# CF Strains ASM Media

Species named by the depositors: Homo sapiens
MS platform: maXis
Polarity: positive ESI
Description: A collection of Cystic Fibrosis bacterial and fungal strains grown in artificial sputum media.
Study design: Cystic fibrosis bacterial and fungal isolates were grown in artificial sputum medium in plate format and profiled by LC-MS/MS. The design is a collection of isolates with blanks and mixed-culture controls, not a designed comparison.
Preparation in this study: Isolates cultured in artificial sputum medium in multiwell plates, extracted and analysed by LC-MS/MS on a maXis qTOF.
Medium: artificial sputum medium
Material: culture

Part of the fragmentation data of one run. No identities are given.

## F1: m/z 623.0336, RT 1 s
- Top (above 60% of base peak): 477.989; 540.007; 623.031
- High (25-60%): 351.961; 413.984; 455.984; 558.018
- Mid (5-25%): 289.944; 290.007; 291.946; 331.959; 333.951; 393.971; 415.978; 416.964; 456.990; 475.996; 478.991; 541.007; 542.017; 559.021; 602.016

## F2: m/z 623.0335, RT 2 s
- Top (above 60% of base peak): 540.007; 623.032
- High (25-60%): 477.991; 558.015
- Mid (5-25%): 245.940; 269.940; 289.943; 290.934; 291.941; 309.960; 310.009; 331.959; 333.959; 393.971; 411.986; 415.979; 416.973; 455.989; 457.987; 475.996; 477.014; 541.011

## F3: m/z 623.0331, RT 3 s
- Top (above 60% of base peak): 540.009; 623.032
- High (25-60%): 477.988; 558.015
- Mid (5-25%): 269.946; 269.979; 289.946; 329.956; 331.955; 333.952; 373.960; 391.971; 393.972; 395.960; 413.975; 415.978; 416.952; 455.991; 457.981; 475.997; 541.014; 602.026

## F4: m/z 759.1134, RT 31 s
- Top (above 60% of base peak): 622.028
- Mid (5-25%): 108.964; 121.067; 137.108; 138.091; 139.098; 415.034; 623.035
- Low (below 5%): 624.036

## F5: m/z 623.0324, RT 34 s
- Top (above 60% of base peak): 540.007; 623.033
- High (25-60%): 415.973; 477.994; 558.020
- Mid (5-25%): 247.933; 267.944; 269.942; 289.978; 308.933; 309.959; 331.955; 353.950; 391.973; 393.976; 413.981; 416.961; 455.990; 475.992; 476.989; 494.002; 602.576

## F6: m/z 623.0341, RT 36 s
- Top (above 60% of base peak): 540.006; 558.018; 623.035
- High (25-60%): 393.973; 455.994; 475.992; 477.990
- Mid (5-25%): 186.964; 248.917; 262.090; 289.941; 291.941; 311.951; 331.957; 351.971; 373.969; 391.979; 395.968; 413.976; 415.970; 416.990; 479.873

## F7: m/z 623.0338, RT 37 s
- Top (above 60% of base peak): 540.008; 623.036
- High (25-60%): 477.989; 558.018
- Mid (5-25%): 125.995; 138.078; 168.003; 186.967; 208.969; 289.945; 331.956; 351.964; 352.949; 388.133; 393.975; 395.971; 413.974; 415.976; 475.993; 478.992; 541.005; 621.181

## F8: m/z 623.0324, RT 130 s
- Top (above 60% of base peak): 540.007; 623.030
- High (25-60%): 475.997; 558.016
- Mid (5-25%): 263.963; 268.921; 289.947; 290.928; 292.927; 309.960; 331.950; 353.961; 393.975; 413.980; 415.974; 416.956; 455.988; 457.991; 476.994; 477.989; 541.004; 559.018

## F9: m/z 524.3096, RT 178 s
- Top (above 60% of base peak): 314.170
- High (25-60%): 217.119
- Mid (5-25%): 86.101; 106.061; 110.077; 120.084; 153.060; 155.120; 159.938; 172.105; 183.152; 209.263; 211.147; 315.186; 315.311; 318.169; 325.229; 357.178; 403.245; 416.250; 430.161; 464.363

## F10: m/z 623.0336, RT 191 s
- Top (above 60% of base peak): 623.030
- High (25-60%): 455.988; 477.988; 540.005; 558.019
- Mid (5-25%): 136.076; 270.978; 287.949; 289.945; 291.944; 331.955; 351.960; 393.972; 413.985; 416.960; 475.993; 478.987; 479.990; 541.008; 567.798; 607.240; 618.118

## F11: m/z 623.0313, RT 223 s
- Top (above 60% of base peak): 540.008; 623.033
- High (25-60%): 289.940; 393.975; 475.996; 477.987; 558.018
- Mid (5-25%): 129.103; 270.135; 286.144; 320.124; 331.956; 336.949; 370.961; 371.966; 373.967; 387.213; 394.972; 405.211; 415.974; 416.952; 455.993

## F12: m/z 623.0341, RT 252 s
- Top (above 60% of base peak): 540.006; 623.032
- High (25-60%): 455.990; 477.990; 558.016
- Mid (5-25%): 125.993; 132.987; 157.095; 197.129; 274.931; 291.937; 311.952; 329.960; 333.957; 393.970; 413.980; 415.972; 457.985; 475.991; 541.013; 559.016; 597.848

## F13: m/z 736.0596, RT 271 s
- Top (above 60% of base peak): 644.011
- Mid (5-25%): 115.040; 152.053; 168.068; 203.109; 205.140; 258.814; 320.144; 380.336; 414.936; 419.233; 444.758; 460.818; 515.070; 567.912; 569.889; 572.212; 617.916; 639.009; 645.016; 648.476; 734.398

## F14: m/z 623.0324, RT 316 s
- Top (above 60% of base peak): 540.007; 623.031
- High (25-60%): 393.970; 415.973; 455.991; 475.998; 477.992; 541.016; 558.019
- Mid (5-25%): 190.977; 289.942; 291.946; 308.954; 311.954; 329.959; 331.953; 334.925; 373.964; 413.977; 519.999; 621.054; 621.424

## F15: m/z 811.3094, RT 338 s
- Top (above 60% of base peak): 425.140
- Mid (5-25%): 409.162; 425.199; 426.136; 427.134
- Low (below 5%): 110.085; 169.062; 271.126; 311.156; 342.233; 353.096; 356.185; 387.182; 391.288; 407.235; 417.853; 628.207; 652.781; 739.017

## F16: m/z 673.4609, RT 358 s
- Top (above 60% of base peak): 341.208; 359.220
- High (25-60%): 337.235; 357.204; 360.214
- Mid (5-25%): 117.099; 204.224; 304.703; 317.206; 319.003; 336.142; 336.227; 338.245; 339.203; 342.210; 349.197; 366.878; 368.097; 375.202; 380.228; 453.187; 635.413

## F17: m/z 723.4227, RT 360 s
- Top (above 60% of base peak): 409.174
- High (25-60%): 335.219; 337.235; 410.181
- Mid (5-25%): 102.091; 151.011; 172.136; 223.826; 319.223; 332.137; 333.196; 336.220; 338.246; 339.241; 369.207; 383.183; 407.134; 409.331; 409.367; 413.233; 582.270; 645.044

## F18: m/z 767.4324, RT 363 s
- Top (above 60% of base peak): 453.188
- High (25-60%): 335.225; 454.193
- Mid (5-25%): 115.101; 129.066; 142.948; 165.034; 234.042; 256.896; 262.969; 269.149; 290.094; 321.141; 336.230; 346.165; 355.259; 372.051; 453.305; 455.189; 480.169; 529.032; 657.845

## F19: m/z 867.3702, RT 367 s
- Top (above 60% of base peak): 453.168
- High (25-60%): 454.170
- Mid (5-25%): 437.196; 455.165; 456.165
- Low (below 5%): 264.014; 336.221; 348.398; 452.260; 700.179; 864.576

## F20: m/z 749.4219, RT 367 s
- Top (above 60% of base peak): 437.194
- High (25-60%): 438.196
- Mid (5-25%): 111.046; 281.144; 335.220; 439.202
- Low (below 5%): 145.953; 160.074; 169.132; 321.208; 332.184; 333.348; 336.221; 337.230; 349.750; 398.838; 415.212; 419.191; 483.795; 534.036; 566.330; 604.323

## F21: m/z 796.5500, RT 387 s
- Top (above 60% of base peak): 796.549
- High (25-60%): 283.147
- Mid (5-25%): 90.870; 117.092; 119.095; 175.035; 211.004; 233.173; 251.177; 278.179; 337.236; 367.155; 381.135; 412.156; 437.211; 550.315; 576.361; 583.331; 621.023; 627.037; 690.164; 701.058

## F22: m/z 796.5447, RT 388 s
- Top (above 60% of base peak): 796.543
- High (25-60%): 119.084; 133.062; 157.853; 184.072; 255.137; 267.024; 303.181; 319.220; 363.261; 379.073; 437.193; 451.178; 471.280; 479.296; 507.174; 522.267; 593.388; 606.211; 679.370; 779.447; 780.663

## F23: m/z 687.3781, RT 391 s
- Top (above 60% of base peak): 409.194
- High (25-60%): 335.157; 410.194
- Mid (5-25%): 140.961; 150.048; 181.892; 282.280; 293.224; 338.284; 353.170; 354.173; 361.241; 407.151; 408.166; 411.194; 411.325; 412.194; 413.272; 431.143; 453.149; 516.190; 595.444

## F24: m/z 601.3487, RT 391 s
- Top (above 60% of base peak): 323.163
- Mid (5-25%): 104.109; 146.983; 165.131; 191.958; 211.073; 216.117; 235.139; 237.130; 275.202; 282.284; 283.281; 291.009; 322.273; 322.910; 323.221; 324.164; 325.168; 333.098; 337.240; 362.202; 371.193

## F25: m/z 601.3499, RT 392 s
- Top (above 60% of base peak): 323.160
- High (25-60%): 324.163
- Mid (5-25%): 89.060; 171.115; 227.771; 228.994; 235.025; 241.972; 271.060; 281.097; 282.274; 282.318; 283.283; 299.217; 322.273; 322.353; 323.271; 326.172; 330.155; 347.216; 370.094; 391.229

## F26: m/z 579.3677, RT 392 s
- Top (above 60% of base peak): 301.179
- High (25-60%): 282.280; 302.183
- Mid (5-25%): 95.089; 120.080; 126.051; 143.122; 237.001; 242.155; 270.177; 283.284; 283.334; 284.289; 285.014; 299.162; 300.167; 300.298; 303.179; 309.195; 337.235; 413.250; 577.394

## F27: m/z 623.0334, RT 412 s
- Top (above 60% of base peak): 540.007; 623.035
- High (25-60%): 455.983; 477.992; 558.018
- Mid (5-25%): 115.086; 117.075; 136.053; 159.858; 177.140; 260.316; 264.275; 319.227; 351.954; 353.953; 371.960; 393.971; 394.968; 415.978; 457.998; 475.997; 524.276

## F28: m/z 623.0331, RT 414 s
- Top (above 60% of base peak): 540.007; 623.032
- High (25-60%): 319.233; 327.337; 475.994; 477.995; 558.021
- Mid (5-25%): 167.137; 243.937; 251.202; 280.162; 320.224; 325.261; 331.956; 395.980; 413.975; 414.987; 455.991; 462.830; 475.393; 478.993; 541.022

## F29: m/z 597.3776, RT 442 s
- Top (above 60% of base peak): 319.226
- High (25-60%): 320.228
- Mid (5-25%): 301.141; 302.145; 317.211; 321.238; 595.381
- Low (below 5%): 115.088; 141.070; 154.132; 155.996; 172.032; 267.066; 285.114; 298.247; 303.230; 307.210; 337.254; 379.170; 477.230; 505.930; 597.380

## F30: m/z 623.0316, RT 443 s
- Top (above 60% of base peak): 319.223; 540.008; 623.034
- High (25-60%): 184.073; 289.943; 292.266; 329.951; 475.992; 477.991; 558.015; 560.315
- Mid (5-25%): 135.078; 169.005; 204.978; 241.195; 268.927; 271.931; 328.312; 333.944; 395.973; 415.971; 455.997

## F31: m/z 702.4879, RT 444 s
- Top (above 60% of base peak): 406.256
- High (25-60%): 184.074
- Mid (5-25%): 149.030; 279.237; 319.222; 407.258; 408.254; 409.121; 439.424; 605.547
- Low (below 5%): 85.100; 177.095; 222.109; 237.151; 279.294; 294.128; 296.134; 341.214; 360.338; 403.287; 403.400; 686.523

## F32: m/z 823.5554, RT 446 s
- Top (above 60% of base peak): 184.072; 527.319
- High (25-60%): 526.290; 528.320; 529.326
- Mid (5-25%): 158.028; 187.084; 211.139; 216.090; 256.090; 257.227; 286.142; 295.170; 357.198; 371.165; 381.263; 405.832; 465.255; 473.172; 482.235; 631.439; 738.363

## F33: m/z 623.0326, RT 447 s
- Top (above 60% of base peak): 477.988; 540.007; 623.034
- High (25-60%): 319.227; 413.980; 455.995; 475.995; 558.018
- Mid (5-25%): 115.090; 198.118; 264.276; 266.926; 267.941; 287.947; 320.233; 330.292; 331.189; 393.977; 415.976; 416.944; 457.978; 512.169

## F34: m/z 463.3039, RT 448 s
- Top (above 60% of base peak): 463.303
- Mid (5-25%): 45.001; 127.053; 184.958; 201.123; 213.120; 215.094; 218.076; 225.166; 226.145; 235.047; 241.129; 243.121; 319.053; 325.229; 347.171; 349.178; 353.194; 354.207; 359.094; 377.204; 420.079

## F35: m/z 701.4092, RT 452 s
- Top (above 60% of base peak): 184.075
- High (25-60%): 701.406
- Mid (5-25%): 125.000; 130.062; 166.093; 167.093; 228.153; 315.109; 320.236; 347.230; 403.229; 407.236; 408.254; 408.302; 409.295; 410.299; 419.240; 503.242; 531.281; 558.379; 605.546; 639.392

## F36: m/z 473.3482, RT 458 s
- Top (above 60% of base peak): 473.346
- Mid (5-25%): 121.073; 131.004; 158.061; 167.078; 173.053; 175.001; 191.074; 193.055; 196.069; 197.927; 198.025; 231.041; 239.093; 296.333; 301.036; 312.156; 350.293; 353.321; 408.343; 412.233; 451.537

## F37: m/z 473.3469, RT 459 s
- Top (above 60% of base peak): 473.345
- Mid (5-25%): 91.054; 102.067; 107.081; 112.077; 129.012; 149.102; 150.062; 150.089; 153.136; 178.136; 181.977; 195.066; 213.082; 222.113; 317.163; 341.211; 347.245; 363.144; 435.268; 440.284; 470.978

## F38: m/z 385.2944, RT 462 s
- Top (above 60% of base peak): 385.292
- Mid (5-25%): 81.071; 90.057; 95.087; 97.100; 99.112; 100.080; 117.069; 124.842; 125.095; 145.107; 163.149; 168.980; 238.255; 307.844; 311.103; 324.319; 325.347; 327.085; 328.081; 332.123; 342.200

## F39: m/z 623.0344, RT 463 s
- Top (above 60% of base peak): 321.240; 477.988; 540.007; 623.034
- High (25-60%): 331.960; 353.953; 475.994; 478.994; 558.021; 619.440
- Mid (5-25%): 125.998; 187.971; 298.802; 311.974; 322.243; 393.977; 415.979; 457.987; 537.575; 540.999; 610.129; 620.454

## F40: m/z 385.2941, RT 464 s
- Top (above 60% of base peak): 385.291
- Mid (5-25%): 112.037; 120.060; 159.117; 191.116; 195.149; 198.190; 217.164; 219.988; 224.097; 233.037; 237.173; 246.952; 247.017; 282.295; 320.297; 324.340; 329.253; 338.240; 370.347; 383.245; 383.358

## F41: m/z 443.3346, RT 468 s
- Top (above 60% of base peak): 443.337
- High (25-60%): 283.268
- Mid (5-25%): 97.080; 102.095; 123.118; 141.124; 149.107; 154.942; 163.116; 164.065; 168.105; 169.085; 171.105; 220.079; 264.183; 279.171; 284.261; 300.291; 323.013; 341.328; 440.409; 441.408

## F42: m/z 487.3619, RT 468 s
- Top (above 60% of base peak): 487.362
- Mid (5-25%): 89.079; 105.073; 145.050; 151.074; 164.919; 175.148; 185.066; 185.088; 190.054; 222.080; 255.093; 270.194; 285.091; 301.146; 366.181; 397.288; 432.713; 439.375; 448.278; 452.670; 485.335

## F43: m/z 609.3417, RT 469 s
- Top (above 60% of base peak): 609.340
- Mid (5-25%): 88.052; 109.105; 145.105; 149.058; 179.146; 205.197; 220.797; 281.141; 281.754; 291.151; 294.273; 313.224; 315.201; 322.251; 326.107; 345.244; 371.188; 419.260; 467.374; 479.154; 504.362

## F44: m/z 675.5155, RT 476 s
- Top (above 60% of base peak): 321.242
- High (25-60%): 184.075; 376.247; 377.264
- Mid (5-25%): 115.094; 151.823; 152.088; 234.115; 252.262; 284.259; 304.960; 322.245; 323.217; 323.249; 374.244; 377.336; 378.272; 397.228; 463.288; 504.345; 535.480; 556.323

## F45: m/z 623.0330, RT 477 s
- Top (above 60% of base peak): 540.008; 623.031
- High (25-60%): 321.241; 393.969; 455.986; 477.994; 558.014
- Mid (5-25%): 145.061; 145.999; 242.817; 311.947; 331.962; 332.960; 391.977; 394.971; 395.949; 415.969; 417.248; 475.993; 532.943; 541.006; 619.428

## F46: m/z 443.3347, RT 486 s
- Top (above 60% of base peak): 443.332
- Mid (5-25%): 111.078; 114.849; 127.080; 131.093; 169.085; 174.100; 182.101; 184.075; 203.061; 209.140; 235.138; 253.255; 268.119; 279.217; 340.313; 353.182; 380.398; 389.320; 395.289; 425.331; 437.402

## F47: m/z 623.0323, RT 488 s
- Top (above 60% of base peak): 540.005; 623.033
- High (25-60%): 264.268; 393.973; 413.980; 475.993; 477.992; 558.013
- Mid (5-25%): 111.120; 116.073; 127.987; 252.272; 265.271; 293.953; 327.297; 331.960; 351.306; 455.989; 457.990; 478.986; 541.021; 601.825

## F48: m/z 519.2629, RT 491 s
- Top (above 60% of base peak): 519.266
- Mid (5-25%): 81.074; 98.072; 101.057; 113.096; 149.141; 177.051; 184.078; 199.132; 210.816; 231.090; 251.050; 305.168; 307.109; 307.234; 398.263; 409.186; 416.372; 419.240; 421.441; 430.001; 464.046

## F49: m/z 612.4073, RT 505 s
- Top (above 60% of base peak): 612.404
- High (25-60%): 117.094; 186.125; 447.293; 505.328; 545.369
- Mid (5-25%): 81.071; 157.108; 273.708; 277.212; 283.127; 296.206; 332.213; 335.122; 354.269; 355.278; 368.352; 390.261; 492.134; 564.370; 609.372; 610.366

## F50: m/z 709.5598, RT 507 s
- Top (above 60% of base peak): 353.267; 379.283
- Mid (5-25%): 354.271; 380.287
- Low (below 5%): 184.073; 377.313; 378.323; 380.241; 381.289

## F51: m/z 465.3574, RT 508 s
- Top (above 60% of base peak): 465.354
- High (25-60%): 368.355
- Mid (5-25%): 83.088; 85.065; 106.072; 108.916; 110.963; 119.045; 131.068; 133.088; 165.011; 166.129; 184.953; 311.293; 328.323; 348.336; 353.223; 367.320; 378.309; 386.338; 394.374; 427.240

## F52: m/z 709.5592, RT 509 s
- Top (above 60% of base peak): 353.267; 379.284
- High (25-60%): 354.272
- Mid (5-25%): 184.075; 222.158; 282.282; 323.815; 334.264; 350.217; 350.309; 353.332; 355.273; 380.284; 381.297; 382.153; 402.264; 410.354; 495.266; 503.163; 565.537; 570.450; 685.514

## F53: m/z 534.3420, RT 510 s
- Top (above 60% of base peak): 534.343
- High (25-60%): 422.215
- Mid (5-25%): 112.073; 121.104; 132.102; 215.857; 222.114; 266.294; 271.817; 326.241; 344.237; 363.179; 367.174; 406.357; 417.403; 419.241; 423.222; 424.217; 473.385; 475.317; 478.281; 521.506

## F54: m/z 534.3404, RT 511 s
- Top (above 60% of base peak): 534.342
- Mid (5-25%): 141.093; 201.992; 222.110; 335.100; 366.152; 422.216; 423.220; 478.283
- Low (below 5%): 120.088; 141.138; 143.191; 149.146; 161.142; 188.075; 217.138; 299.321; 363.165; 366.212; 367.163; 463.010; 490.381

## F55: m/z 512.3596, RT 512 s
- Top (above 60% of base peak): 200.128; 238.145
- High (25-60%): 182.083; 266.140; 284.150
- Mid (5-25%): 99.044; 127.040; 201.168; 210.120; 233.055; 238.209; 239.148; 294.206; 340.214; 341.221; 354.231; 382.228; 400.237; 410.281; 438.286; 451.337; 510.391

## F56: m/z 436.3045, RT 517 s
- Top (above 60% of base peak): 324.178; 436.302
- Mid (5-25%): 86.097; 115.079; 121.066; 123.116; 177.127; 178.049; 185.865; 212.059; 226.080; 242.288; 248.206; 272.072; 275.242; 319.237; 325.178; 326.301; 381.213; 400.336; 417.366; 434.335

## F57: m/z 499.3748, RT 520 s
- Top (above 60% of base peak): 208.138; 236.132
- High (25-60%): 109.105; 234.115; 252.122
- Mid (5-25%): 87.046; 107.090; 123.114; 124.115; 133.100; 170.108; 175.072; 182.128; 190.125; 197.085; 198.085; 204.014; 216.090; 237.138; 301.126; 340.229; 390.184

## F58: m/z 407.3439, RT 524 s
- Top (above 60% of base peak): 407.342
- High (25-60%): 264.270
- Mid (5-25%): 98.984; 101.055; 119.093; 124.998; 149.027; 151.092; 182.085; 184.076; 195.096; 195.121; 237.136; 265.275; 281.794; 374.251; 405.300
- Low (below 5%): 123.052; 134.103; 209.105; 266.279; 306.256

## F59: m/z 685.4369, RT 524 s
- Top (above 60% of base peak): 685.440
- High (25-60%): 184.073; 547.477
- Mid (5-25%): 109.105; 133.085; 140.073; 155.009; 164.011; 187.078; 189.068; 194.117; 235.096; 237.227; 248.131; 261.203; 276.130; 311.275; 362.171; 379.246; 421.294; 607.441; 629.415

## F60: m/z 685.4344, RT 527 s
- Top (above 60% of base peak): 685.436
- High (25-60%): 547.470
- Mid (5-25%): 107.096; 127.154; 155.073; 163.078; 184.074; 225.115; 251.966; 277.149; 287.162; 295.146; 320.998; 334.162; 338.177; 418.301; 517.292; 548.480; 607.430; 609.398; 682.405; 683.501

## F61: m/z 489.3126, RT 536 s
- Top (above 60% of base peak): 489.313
- Mid (5-25%): 95.008; 128.106; 133.097; 136.039; 143.091; 166.077; 169.049; 178.091; 192.054; 194.090; 211.093; 225.127; 261.106; 278.139; 288.197; 306.210; 311.107; 324.143; 331.322; 435.218; 487.348

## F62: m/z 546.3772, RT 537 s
- Top (above 60% of base peak): 546.377
- High (25-60%): 434.253
- Mid (5-25%): 95.085; 129.068; 148.988; 151.894; 160.109; 164.067; 185.126; 225.076; 277.182; 304.116; 322.133; 323.126; 330.173; 332.238; 377.199; 435.256; 437.204; 530.226; 543.384; 544.358

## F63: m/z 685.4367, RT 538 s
- Top (above 60% of base peak): 685.435
- Mid (5-25%): 111.122; 123.118; 171.082; 177.061; 184.075; 195.106; 283.261; 310.263; 336.180; 363.216; 435.295; 503.368; 547.472; 548.478; 607.432; 608.397; 609.432; 629.408; 636.330; 665.450; 683.496
